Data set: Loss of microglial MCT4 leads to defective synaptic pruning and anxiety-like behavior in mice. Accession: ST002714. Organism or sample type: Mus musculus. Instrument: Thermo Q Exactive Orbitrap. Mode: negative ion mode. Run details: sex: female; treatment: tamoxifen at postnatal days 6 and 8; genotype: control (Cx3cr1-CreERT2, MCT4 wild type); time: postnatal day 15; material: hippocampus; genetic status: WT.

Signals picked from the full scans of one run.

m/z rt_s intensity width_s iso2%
124.050 199 1.1e5 37 -
311.168 204 1.1e5 38 -
106.039 206 4.6e6 3 -
283.264 209 4.3e6 2 2
613.559 209 2.3e5 2 10
117.927 210 3.4e5 25 -
509.361 210 3.1e5 25 43
134.893 210 2.8e5 4 -
309.280 210 1.9e5 2 -
83.024 211 5.4e5 3 -
106.039 213 6.3e6 5 -
108.019 213 2.8e5 3 -
106.039 218 5.8e6 10 -
83.023 218 9.4e5 13 -
131.035 221 5.5e5 29 -
93.008 221 2.1e5 2 -
117.019 221 1.3e5 2 -
155.000 223 1.9e5 10 -
365.218 223 1.1e5 46 -
135.944 224 2.0e5 2 -
116.927 224 8.1e6 12 1
117.927 224 1.1e6 6 1
128.034 224 6.1e5 2 -
114.933 224 3.3e5 4 -
88.002 224 3.0e5 2 -
121.028 224 2.8e5 4 -
746.512 224 2.3e5 3 11
772.528 224 1.5e5 2 16
141.015 225 2.4e5 2 -
519.390 225 1.7e5 3 -
135.030 225 1.7e5 2 -
124.006 225 1.6e5 2 -
351.202 225 1.2e5 2 -
115.919 225 5.5e5 1 -
112.984 225 2.1e5 2 -
208.934 225 1.8e5 2 -
173.081 225 1.4e5 2 -
275.054 225 1.4e5 18 -
134.046 225 1.1e5 2 -
158.938 226 3.7e6 2 1
217.002 226 2.8e6 2 -
234.975 226 2.5e6 2 40
235.973 226 1.4e6 2 -
202.987 226 8.2e5 2 -
127.000 226 7.9e5 2 -
165.836 226 5.5e5 2 -
163.839 226 5.2e5 2 -
159.938 226 4.2e5 2 -
177.967 226 2.1e5 2 -
174.953 226 2.1e5 3 -
220.959 226 2.0e5 2 -
100.932 226 2.0e5 2 -
187.097 226 1.9e5 2 -
144.922 226 1.9e5 1 -
156.990 226 1.8e5 2 -
156.942 226 1.7e5 4 -
221.957 226 1.6e5 2 -
167.833 226 1.4e5 2 -
238.968 226 1.3e5 2 -
188.971 226 1.3e5 2 -
160.910 226 1.3e5 3 -
142.019 226 1.3e5 2 -
210.930 226 1.2e5 2 -
201.112 226 1.1e5 2 -
118.923 226 2.7e6 1 -
123.901 226 1.2e6 2 -
125.898 226 7.5e5 2 22
89.023 226 4.8e5 3 -
119.923 226 3.3e5 1 -
165.018 226 2.2e5 4 -
145.049 226 1.2e5 3 -
122.968 226 7.5e6 1 -
200.892 226 2.9e6 2 -
114.935 226 2.1e6 1 74
360.838 226 6.0e5 1 23
201.892 226 4.2e5 1 -
123.968 226 3.8e5 1 -
124.965 226 2.5e5 1 -
117.018 226 1.8e5 3 -
262.909 226 1.7e5 1 -
203.868 226 1.4e5 1 -
205.866 226 1.3e5 1 -
202.890 226 1.1e5 1 -
134.893 227 1.3e7 7 34
276.874 227 2.4e6 3 -
98.970 227 1.8e6 3 -
96.959 227 1.6e6 2 -
198.896 227 1.5e6 3 -
135.893 227 1.3e6 7 31
278.870 227 1.2e6 3 -
180.940 227 1.1e6 2 -
240.907 227 9.2e5 3 -
320.880 227 7.4e5 1 37
132.899 227 6.2e5 7 -
318.884 227 5.1e5 2 -
277.874 227 5.0e5 3 -
96.975 227 4.5e5 3 -
436.820 227 3.2e5 2 66
103.002 227 2.9e5 3 -
358.843 227 2.8e5 2 -
279.870 227 2.6e5 2 -
380.847 227 2.2e5 2 101
280.866 227 2.2e5 1 -
199.896 227 2.1e5 2 16
242.903 227 1.9e5 2 -
416.814 227 1.8e5 2 94
378.851 227 1.8e5 2 -
260.913 227 1.5e5 2 -
241.906 227 1.4e5 2 -
156.996 227 1.4e5 3 -
300.874 227 1.3e5 1 -
298.878 227 1.2e5 2 -
196.884 227 1.2e5 2 -
138.889 227 1.1e5 7 -
178.944 227 1.2e6 3 -
176.948 227 4.5e5 5 -
392.824 227 1.3e5 3 79
258.917 227 1.3e5 3 -
316.889 227 1.2e5 3 -
179.943 227 1.2e5 3 -
238.911 228 9.1e5 3 -
236.915 228 4.0e5 3 -
292.899 228 1.4e5 3 -
239.911 228 1.3e5 3 -
94.979 228 2.1e6 2 -
155.000 228 8.5e5 3 -
354.851 228 5.1e5 5 82
88.986 228 2.0e5 5 -
240.870 229 1.8e5 42 -
237.871 229 1.3e5 41 -
234.871 229 1.1e5 38 -
96.968 230 1.5e6 3 -
196.901 230 9.0e5 15 -
117.927 230 7.0e5 9 -
239.077 230 5.3e5 13 7
76.968 230 2.1e5 17 -
352.856 230 1.9e5 6 -
238.869 230 1.3e5 42 -
94.979 231 2.5e6 5 -
194.905 231 2.3e6 24 -
155.000 231 8.5e5 10 -
162.892 231 5.8e5 8 -
221.121 231 4.3e5 27 -
160.891 231 4.1e5 49 -
159.893 231 3.8e5 27 -
156.894 231 3.5e5 11 -
274.879 231 2.5e5 9 -
164.894 231 2.4e5 48 -
158.892 231 2.0e5 8 -
299.098 231 1.7e5 12 -
161.099 231 1.1e5 16 -
78.957 231 3.7e5 4 -
195.905 231 3.5e5 23 39
192.910 231 1.1e5 23 -
214.858 232 1.3e5 16 -
254.900 232 1.3e5 8 -
95.979 232 1.2e5 17 -
133.013 232 1.1e5 17 -
96.968 232 2.0e6 2 -
216.853 233 1.2e6 16 -
294.831 233 1.1e6 15 13
78.957 233 4.8e5 3 -
161.893 233 2.2e5 49 -
292.836 233 1.2e5 15 -
135.944 233 1.6e5 10 40
65.013 233 1.2e5 16 -
96.968 234 2.4e6 12 -
196.894 234 3.6e5 12 -
217.853 234 2.7e5 16 -
140.010 234 1.7e5 16 -
347.039 234 1.4e5 16 -
316.778 234 1.1e5 13 -
296.819 235 1.5e5 10 9
94.979 236 1.9e6 3 -
162.892 236 4.4e5 2 -
78.957 237 4.2e5 2 -
134.893 237 4.3e6 5 -
174.946 237 2.5e5 19 -
78.957 239 4.2e5 10 -
91.029 239 1.7e5 39 -
155.000 240 6.7e5 5 -
156.894 240 3.2e5 38 -
83.023 240 2.2e5 5 -
158.892 240 1.8e5 8 -
174.040 243 2.6e5 25 -
83.023 246 3.0e5 6 -
116.927 246 2.4e6 10 -
96.968 246 1.1e6 6 -
155.000 246 6.1e5 8 -
140.985 246 2.0e5 34 -
95.979 246 1.1e5 20 -
162.892 248 4.5e5 7 -
340.795 248 1.3e5 12 -
83.023 250 4.5e5 4 -
272.883 250 1.5e5 27 -
96.968 251 6.1e5 3 -
141.015 252 1.1e6 3 1
176.982 252 1.4e5 19 -
127.000 252 8.0e5 9 1
112.984 252 4.9e5 10 1
